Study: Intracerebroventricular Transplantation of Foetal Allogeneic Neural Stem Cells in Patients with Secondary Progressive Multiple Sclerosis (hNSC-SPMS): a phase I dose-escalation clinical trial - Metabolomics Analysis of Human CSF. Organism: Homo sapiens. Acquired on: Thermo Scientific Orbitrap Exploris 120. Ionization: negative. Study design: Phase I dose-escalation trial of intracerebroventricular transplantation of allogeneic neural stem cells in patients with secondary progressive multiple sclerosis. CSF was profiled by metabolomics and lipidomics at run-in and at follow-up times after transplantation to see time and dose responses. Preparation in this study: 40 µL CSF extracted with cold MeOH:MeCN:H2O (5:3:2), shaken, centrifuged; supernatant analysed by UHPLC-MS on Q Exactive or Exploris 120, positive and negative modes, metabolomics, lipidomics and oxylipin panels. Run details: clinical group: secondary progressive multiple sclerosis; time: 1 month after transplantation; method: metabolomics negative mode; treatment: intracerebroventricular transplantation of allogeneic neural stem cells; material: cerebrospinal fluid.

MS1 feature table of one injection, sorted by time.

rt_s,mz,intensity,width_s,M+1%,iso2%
45,854.9096,4.2e5,6,-,-
45,661.9698,3.9e5,6,-,-
45,613.9601,3.8e5,6,-,-
45,774.9413,3.3e5,6,-,-
45,688.9449,3.0e5,4,-,-
45,100.0097,3.0e5,7,-,-
45,637.9214,2.9e5,6,-,-
45,678.9230,2.7e5,6,-,-
45,346.9738,2.5e5,8,-,-
45,218.9499,2.2e5,4,-,-
45,709.9784,2.1e5,3,-,-
45,546.4745,2.0e5,5,-,-
45,615.9082,2.0e5,6,-,-
45,836.8609,1.9e5,3,-,-
45,736.9243,1.9e5,6,-,-
46,720.9502,8.7e5,6,-,-
46,622.9160,7.6e5,6,54,-
46,360.9895,6.0e5,7,-,-
46,652.9443,5.9e5,6,-,-
46,538.9648,5.4e5,4,-,-
46,671.9330,5.1e5,5,-,-
46,504.9710,4.3e5,4,-,-
46,908.9178,3.9e5,6,-,-
46,702.9711,3.3e5,6,-,-
46,124.0016,3.0e5,8,-,-
46,683.9138,2.9e5,5,-,-
46,640.4581,2.9e5,5,-,-
46,912.9517,2.7e5,8,-,-
46,483.9659,2.5e5,6,-,-
46,763.9650,2.5e5,6,-,-
46,679.9204,2.3e5,5,-,-
46,521.9245,2.3e5,5,-,-
46,884.8988,2.2e5,4,-,-
46,648.4735,2.1e5,4,-,-
46,519.9710,2.0e5,4,-,-
46,549.0144,1.9e5,4,-,-
46,507.9270,1.9e5,5,-,-
46,847.9212,1.9e5,4,-,-
46,729.9755,1.8e5,2,-,-
46,686.4322,1.4e5,3,-,-
46,635.9916,1.2e5,3,-,-
46,644.9288,5.6e5,6,-,-
46,569.9339,5.1e5,5,-,-
46,724.9155,3.2e5,5,-,-
46,497.9633,3.0e5,6,-,-
46,607.4722,2.8e5,6,-,-
46,548.9289,2.8e5,4,-,-
46,587.4759,2.3e5,6,108,-
46,713.9139,2.2e5,2,-,-
46,580.4679,2.0e5,2,-,-
46,693.4400,2.0e5,3,-,-
46,648.9501,2.0e5,5,-,-
46,645.4304,1.8e5,4,-,-
46,611.4369,1.8e5,3,-,-
46,559.4625,1.8e5,4,-,-
46,619.9301,1.7e5,4,-,-
46,701.4561,1.4e5,3,-,-
46,786.9221,9.3e5,6,33,-
46,558.9611,7.1e5,6,-,-
46,620.9678,6.0e5,6,-,-
46,640.9640,5.7e5,6,-,-
46,663.9178,3.4e5,5,-,-
46,633.4501,2.8e5,5,-,-
46,594.9898,2.7e5,5,-,-
46,660.9317,2.3e5,6,-,-
46,700.9252,2.3e5,4,-,-
46,635.9043,1.9e5,5,-,-
46,731.9049,1.8e5,4,-,-
46,796.9555,1.5e5,2,-,-
46,675.8976,1.5e5,2,-,-
46,611.9150,1.4e5,5,-,-
47,618.9508,7.9e5,5,-,-
47,639.9564,7.5e5,6,-,-
47,868.9252,7.3e5,6,35,-
47,647.9718,5.9e5,5,-,-
47,744.9114,5.7e5,5,75,-
47,610.9351,5.3e5,6,-,-
47,685.9307,5.3e5,5,-,-
47,705.9262,5.2e5,6,-,-
47,320.9971,5.1e5,9,-,-
47,700.9537,5.1e5,5,-,-
47,733.9401,4.5e5,5,-,-
47,690.9034,4.4e5,6,-,-
47,767.9338,4.0e5,4,-,-
47,576.9520,3.9e5,8,-,-
47,738.9130,3.4e5,5,-,-
47,589.9302,3.1e5,5,-,-
47,839.9046,2.8e5,5,-,-
47,712.9631,2.5e5,6,-,-
47,775.9490,2.3e5,3,-,-
47,649.0093,2.2e5,4,-,-
47,587.9534,2.1e5,3,-,-
47,749.9457,2.1e5,5,-,-
47,653.4467,2.1e5,5,-,-
47,628.9825,2.0e5,5,-,-
47,860.9371,1.9e5,3,-,-
47,861.9165,1.9e5,4,-,-
47,641.4658,1.8e5,3,-,-
47,607.9494,1.6e5,3,-,-
47,794.9664,1.6e5,3,-,-
47,524.9385,1.5e5,3,-,-
47,227.1013,3.3e5,3,-,-
47,428.9770,3.0e5,7,-,-
47,850.8754,2.9e5,5,-,-
47,626.9375,2.9e5,5,-,-
47,553.9882,2.4e5,3,-,-
47,730.8961,2.4e5,6,-,-
47,716.8993,2.1e5,4,-,-
47,878.8709,1.9e5,5,-,-
47,599.9340,1.9e5,5,-,-
47,712.9059,1.9e5,2,-,-
47,802.8965,1.8e5,6,-,-
47,832.8970,1.7e5,2,-,-
47,592.0282,1.6e5,3,-,-
47,835.9116,1.6e5,3,-,-
47,754.9152,1.4e5,2,-,-
47,842.8882,1.4e5,4,-,-
47,801.9274,1.3e5,2,-,-
47,806.9186,3.2e5,3,-,-
47,827.9223,2.9e5,6,-,-
47,582.9221,2.8e5,6,-,-
47,736.8964,2.5e5,4,-,-
47,529.9401,2.5e5,6,-,-
47,757.9007,2.4e5,6,72,-
47,213.0856,2.1e5,2,-,-
47,565.9398,2.0e5,4,-,-
47,770.8895,1.9e5,2,-,-
47,768.4353,1.7e5,3,-,-
47,729.9459,1.6e5,4,-,-
47,709.8925,1.5e5,2,-,-
47,803.8763,1.3e5,3,-,-
47,606.9705,7.1e5,6,-,-
47,577.9493,6.1e5,5,-,-
47,550.9458,5.0e5,6,-,-
47,772.9065,5.0e5,6,-,-
47,528.9323,3.9e5,5,-,-
47,606.9413,2.8e5,5,-,-
47,660.4541,2.7e5,5,-,-
47,815.9424,2.4e5,4,-,-
47,347.0198,2.3e5,6,-,-
47,642.9122,2.2e5,5,-,-
47,808.9354,2.1e5,2,-,-
47,585.9370,1.8e5,4,-,-
47,691.9038,1.6e5,2,-,-
47,668.8901,1.6e5,2,-,-
47,873.8989,1.3e5,1,-,-
48,627.9759,9.1e5,4,-,-
48,586.9742,8.3e5,6,-,-
48,545.9727,7.8e5,6,-,-
48,557.9534,7.0e5,6,-,-
48,599.9623,6.8e5,6,-,-
48,591.9472,6.6e5,6,-,-
48,651.9372,6.3e5,6,44,-
48,611.9431,6.0e5,6,-,-
48,692.9382,5.9e5,6,67,-
48,630.9318,5.2e5,5,-,-
48,721.9587,4.8e5,6,43,-
48,570.9415,4.7e5,6,-,-
48,726.9322,4.6e5,3,48,-
48,603.9277,4.6e5,5,-,-
48,536.9480,4.3e5,5,-,-
48,625.9408,3.6e5,6,-,-
48,697.9114,3.5e5,6,-,-
48,681.4598,3.2e5,1,-,-
48,517.9586,3.1e5,6,-,-
48,791.8950,2.9e5,4,-,-
48,573.9554,2.8e5,5,-,-
48,619.4528,2.8e5,5,-,-
48,719.9242,2.7e5,5,-,-
48,657.9173,2.4e5,5,-,-
48,655.9590,2.3e5,2,-,-
48,558.4549,2.2e5,5,-,-
48,628.4775,2.0e5,5,-,-
48,672.9119,2.0e5,5,-,-
48,674.4516,1.9e5,6,130,-
48,909.9236,1.8e5,2,-,-
48,734.4419,1.8e5,3,-,-
48,577.9207,1.7e5,2,-,-
48,693.9173,1.7e5,2,-,-
48,505.4725,1.7e5,2,-,-
48,682.9163,1.7e5,4,-,-
48,494.9952,1.5e5,1,-,-
48,225.0244,1.4e5,2,-,-
48,766.8954,1.4e5,2,-,-
48,127.0376,1.3e5,2,-,-
48,712.9345,5.1e5,5,-,-
48,734.9477,3.9e5,5,-,-
48,753.9363,3.6e5,5,-,-
48,765.9173,3.4e5,4,-,-
48,247.9845,3.4e5,8,-,-
48,599.4565,2.7e5,6,-,-
48,794.9378,2.5e5,4,-,-
48,614.9583,2.4e5,6,-,-
48,755.9530,2.3e5,5,-,-
48,647.9437,2.2e5,5,-,-
48,654.9616,2.1e5,6,-,-
48,760.9260,1.9e5,2,-,-
48,543.9375,1.9e5,2,-,-
48,601.9108,1.7e5,2,-,-
48,701.9324,2.1e5,3,-,-
